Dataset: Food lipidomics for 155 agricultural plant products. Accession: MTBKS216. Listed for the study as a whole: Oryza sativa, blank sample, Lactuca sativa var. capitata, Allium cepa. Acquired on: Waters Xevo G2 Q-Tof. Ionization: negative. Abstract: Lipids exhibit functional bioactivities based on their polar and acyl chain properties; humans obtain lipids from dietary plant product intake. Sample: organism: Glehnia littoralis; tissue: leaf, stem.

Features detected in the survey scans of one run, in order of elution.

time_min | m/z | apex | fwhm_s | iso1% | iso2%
8.00 | 1054.823 | 2.2e2 | 2 | - | -
8.00 | 802.557 | 3.3e2 | 2 | - | -
8.00 | 182.839 | 2.7e2 | 2 | - | -
8.01 | 963.774 | 5.1e2 | 3 | - | -
8.02 | 993.784 | 4.9e2 | 3 | - | -
8.02 | 1019.832 | 3.9e2 | 2 | - | -
8.02 | 1053.808 | 3.8e2 | 3 | - | -
8.02 | 134.033 | 3.4e2 | 2 | - | -
8.02 | 320.713 | 2.9e2 | 2 | - | -
8.02 | 136.054 | 2.5e2 | 2 | - | -
8.02 | 148.050 | 3.5e2 | 2 | - | -
8.02 | 705.681 | 2.5e2 | 2 | - | -
8.03 | 144.884 | 6.3e2 | 4 | - | -
8.03 | 1074.796 | 5.2e2 | 2 | - | -
8.03 | 485.272 | 2.3e2 | 5 | - | -
8.03 | 187.945 | 2.0e2 | 3 | - | -
8.03 | 221.847 | 4.8e2 | 2 | - | -
8.03 | 324.708 | 3.5e2 | 2 | - | -
8.03 | 994.813 | 3.1e2 | 2 | - | -
8.04 | 151.047 | 5.3e2 | 1 | - | -
8.04 | 101.935 | 3.2e2 | 2 | - | -
8.04 | 124.049 | 2.7e2 | 2 | - | -
8.05 | 199.808 | 6.1e2 | 3 | - | -
8.05 | 159.976 | 3.7e2 | 5 | - | -
8.05 | 121.045 | 3.0e2 | 1 | - | -
8.05 | 134.039 | 2.7e2 | 3 | - | -
8.05 | 983.761 | 2.2e2 | 3 | - | -
8.05 | 195.815 | 7.3e2 | 2 | - | -
8.06 | 673.482 | 4.4e2 | 1 | - | -
8.06 | 136.052 | 3.0e2 | 2 | - | -
8.06 | 697.483 | 3.2e2 | 2 | - | -
8.07 | 257.819 | 3.0e2 | 1 | - | -
8.08 | 994.776 | 2.1e2 | 6 | - | -
8.08 | 937.524 | 2.0e2 | 3 | - | -
8.08 | 286.761 | 6.1e2 | 1 | - | -
8.08 | 187.940 | 2.7e2 | 2 | - | -
8.09 | 990.815 | 3.2e2 | 2 | - | -
8.09 | 121.041 | 2.4e2 | 2 | - | -
8.09 | 696.476 | 4.7e2 | 2 | - | -
8.09 | 983.792 | 3.0e2 | 2 | - | -
8.09 | 322.713 | 4.6e2 | 3 | - | -
8.09 | 324.712 | 2.6e2 | 1 | - | -
8.09 | 669.445 | 2.1e2 | 1 | - | -
8.10 | 221.846 | 8.7e2 | 2 | - | -
8.10 | 706.674 | 2.3e2 | 4 | - | -
8.10 | 146.963 | 1.9e2 | 2 | - | -
8.11 | 124.048 | 5.2e2 | 1 | - | -
8.11 | 973.774 | 4.4e2 | 1 | - | -
8.11 | 144.885 | 3.9e2 | 3 | - | -
8.11 | 199.805 | 4.9e2 | 2 | - | -
8.11 | 136.052 | 4.2e2 | 2 | - | -
8.12 | 142.887 | 3.6e2 | 1 | - | -
8.12 | 696.460 | 4.1e2 | 2 | - | -
8.13 | 106.041 | 6.2e2 | 1 | - | -
8.13 | 144.882 | 5.9e2 | 7 | - | -
8.13 | 318.716 | 5.1e2 | 2 | - | -
8.13 | 101.936 | 2.8e2 | 2 | - | -
8.13 | 134.897 | 1.9e2 | 2 | - | -
8.13 | 197.808 | 8.2e2 | 5 | - | -
8.13 | 221.842 | 4.9e2 | 5 | - | -
8.14 | 293.174 | 3.4e2 | 1 | - | -
8.14 | 160.892 | 2.2e2 | 2 | - | -
8.14 | 159.981 | 2.8e2 | 2 | - | -
8.15 | 219.845 | 6.3e2 | 2 | - | -
8.15 | 491.365 | 2.8e2 | 2 | - | -
8.15 | 134.039 | 2.2e2 | 2 | - | -
8.15 | 669.449 | 2.0e2 | 2 | - | -
8.16 | 672.463 | 5.2e2 | 5 | - | -
8.16 | 146.968 | 3.5e2 | 1 | - | -
8.16 | 219.850 | 6.4e2 | 2 | - | -
8.16 | 123.056 | 2.5e2 | 2 | - | -
8.17 | 300.206 | 5.3e2 | 2 | - | -
8.17 | 985.810 | 3.9e2 | 3 | - | -
8.17 | 199.805 | 4.8e2 | 5 | - | -
8.17 | 1003.831 | 4.4e2 | 2 | - | -
8.17 | 673.468 | 3.5e2 | 4 | - | -
8.18 | 322.715 | 7.4e2 | 4 | - | -
8.18 | 324.716 | 3.2e2 | 4 | - | -
8.18 | 255.820 | 2.7e2 | 2 | - | -
8.18 | 293.179 | 1.9e2 | 2 | - | -
8.18 | 180.841 | 7.2e2 | 3 | - | -
8.19 | 150.067 | 2.4e2 | 2 | - | -
8.19 | 121.037 | 2.0e2 | 2 | - | -
8.19 | 985.797 | 7.3e2 | 3 | - | -
8.19 | 123.058 | 2.6e2 | 2 | - | -
8.19 | 734.455 | 5.2e2 | 1 | - | -
8.19 | 699.488 | 2.5e2 | 2 | - | -
8.19 | 124.054 | 2.5e2 | 3 | - | -
8.20 | 148.052 | 3.5e2 | 2 | - | -
8.20 | 320.720 | 3.4e2 | 3 | - | -
8.20 | 975.770 | 2.2e2 | 3 | - | -
8.20 | 101.938 | 2.1e2 | 4 | - | -
8.20 | 937.530 | 2.0e2 | 2 | - | -
8.20 | 695.464 | 6.6e2 | 2 | 39 | -
8.21 | 219.847 | 6.0e2 | 2 | - | -
8.21 | 986.806 | 4.8e2 | 2 | - | -
8.21 | 1003.797 | 2.7e2 | 2 | - | -
8.22 | 146.967 | 2.1e2 | 2 | - | -
8.22 | 130.045 | 1.9e2 | 2 | - | -
8.22 | 673.475 | 4.8e2 | 3 | - | -
8.22 | 1237.978 | 3.2e2 | 2 | - | -
8.22 | 139.005 | 2.7e2 | 3 | - | -
8.22 | 300.200 | 1.9e2 | 3 | - | -
8.22 | 136.047 | 1.9e2 | 2 | - | -
8.22 | 986.826 | 6.2e2 | 2 | - | -
8.22 | 994.824 | 2.5e2 | 3 | - | -
8.22 | 697.487 | 2.3e2 | 1 | - | -
8.23 | 1063.911 | 3.7e2 | 2 | - | -
8.23 | 319.231 | 1.9e2 | 2 | - | -
8.24 | 221.847 | 4.1e2 | 2 | - | -
8.24 | 320.711 | 2.1e2 | 2 | - | -
8.24 | 756.458 | 2.0e2 | 2 | - | -
8.24 | 255.822 | 2.6e2 | 4 | - | -
8.25 | 199.809 | 6.4e2 | 3 | - | -
8.25 | 257.821 | 2.8e2 | 4 | - | -
8.25 | 255.826 | 5.8e2 | 3 | - | -
8.25 | 136.050 | 2.6e2 | 2 | - | -
8.26 | 191.017 | 2.6e2 | 2 | - | -
8.26 | 257.816 | 3.6e2 | 4 | - | -
8.26 | 698.476 | 2.4e2 | 2 | - | -
8.26 | 324.713 | 1.8e2 | 2 | - | -
8.27 | 146.877 | 1.9e2 | 2 | - | -
8.27 | 219.848 | 7.9e2 | 2 | - | -
8.27 | 696.479 | 5.6e2 | 2 | - | -
8.27 | 144.881 | 5.1e2 | 2 | - | -
8.27 | 127.047 | 1.9e2 | 2 | - | -
8.28 | 299.198 | 7.3e2 | 3 | - | -
8.28 | 485.286 | 2.4e2 | 5 | - | -
8.28 | 148.054 | 1.9e2 | 3 | - | -
8.29 | 142.883 | 5.0e2 | 1 | - | -
8.29 | 697.485 | 2.6e2 | 3 | - | -
8.29 | 121.041 | 2.4e2 | 2 | - | -
8.29 | 146.964 | 1.8e2 | 3 | - | -
8.29 | 219.843 | 6.5e2 | 2 | - | -
8.29 | 299.865 | 3.4e2 | 2 | - | -
8.29 | 672.483 | 3.4e2 | 2 | - | -
8.30 | 123.059 | 3.5e2 | 2 | - | -
8.30 | 1009.865 | 2.7e2 | 2 | - | -
8.30 | 257.821 | 3.0e2 | 2 | - | -
8.31 | 195.808 | 6.8e2 | 2 | - | -
8.31 | 101.932 | 2.1e2 | 3 | - | -
8.31 | 187.940 | 7.1e2 | 1 | - | -
8.31 | 221.845 | 5.3e2 | 3 | - | -
8.31 | 159.977 | 2.8e2 | 5 | - | -
8.31 | 1012.774 | 2.5e2 | 2 | - | -
8.32 | 142.887 | 2.9e2 | 2 | - | -
8.32 | 139.007 | 2.8e2 | 1 | - | -
8.32 | 162.839 | 2.6e2 | 3 | - | -
8.32 | 669.445 | 1.9e2 | 5 | - | -
8.32 | 695.469 | 7.8e2 | 3 | - | -
8.32 | 219.847 | 6.8e2 | 4 | - | -
8.32 | 1009.779 | 4.5e2 | 5 | - | -
8.32 | 959.781 | 2.5e2 | 1 | - | -
8.32 | 1036.801 | 2.0e2 | 4 | - | -
8.32 | 134.035 | 6.6e2 | 2 | - | -
8.32 | 320.714 | 5.1e2 | 4 | - | -
8.32 | 791.422 | 3.5e2 | 2 | - | -
8.32 | 1265.010 | 2.9e2 | 2 | - | -
8.32 | 673.482 | 2.6e2 | 2 | - | -
8.33 | 197.810 | 7.9e2 | 12 | - | -
8.33 | 107.024 | 4.8e2 | 4 | - | -
8.33 | 802.551 | 2.4e2 | 2 | - | -
8.33 | 322.715 | 3.5e2 | 3 | - | -
8.33 | 101.937 | 3.2e2 | 2 | - | -
8.34 | 219.844 | 6.7e2 | 6 | - | -
8.34 | 144.882 | 6.6e2 | 3 | - | -
8.34 | 142.883 | 4.9e2 | 1 | - | -
8.34 | 1238.973 | 3.2e2 | 2 | 68 | -
8.34 | 123.051 | 3.0e2 | 2 | - | -
8.34 | 300.215 | 1.9e2 | 3 | - | -
8.35 | 127.050 | 2.3e2 | 3 | - | -
8.35 | 159.978 | 4.5e2 | 2 | - | -
8.35 | 1018.838 | 2.2e2 | 2 | - | -
8.36 | 191.018 | 3.7e2 | 2 | - | -
8.36 | 116.926 | 2.0e2 | 3 | - | -
8.36 | 257.820 | 3.5e2 | 4 | - | -
8.36 | 123.060 | 2.0e2 | 2 | - | -
8.37 | 672.471 | 5.1e2 | 2 | 61 | -
8.38 | 947.781 | 3.4e2 | 3 | - | -
8.38 | 696.471 | 2.9e2 | 2 | - | -
8.39 | 1017.837 | 3.2e2 | 1 | - | -
8.39 | 123.055 | 2.8e2 | 2 | - | -
8.39 | 157.050 | 2.0e2 | 2 | - | -
8.39 | 1013.801 | 3.9e2 | 2 | - | -
8.39 | 948.787 | 2.8e2 | 3 | 54 | -
8.39 | 320.717 | 4.8e2 | 2 | - | -
8.39 | 187.941 | 2.0e2 | 3 | - | -
8.40 | 180.859 | 2.2e2 | 2 | - | -
8.40 | 1011.795 | 7.9e2 | 5 | - | -
8.40 | 199.807 | 4.4e2 | 4 | - | -
8.40 | 106.041 | 2.1e2 | 2 | - | -
8.41 | 1023.845 | 8.1e2 | 2 | - | -
8.41 | 748.609 | 1.9e2 | 1 | - | -
8.41 | 109.036 | 4.9e2 | 2 | - | -
8.41 | 1038.834 | 4.1e2 | 2 | - | -
8.42 | 1012.801 | 4.7e2 | 3 | - | -
8.42 | 324.710 | 2.7e2 | 6 | - | -
8.42 | 148.052 | 2.5e2 | 2 | - | -
8.42 | 1012.781 | 5.1e2 | 2 | 98 | -
8.42 | 146.966 | 2.0e2 | 3 | - | -
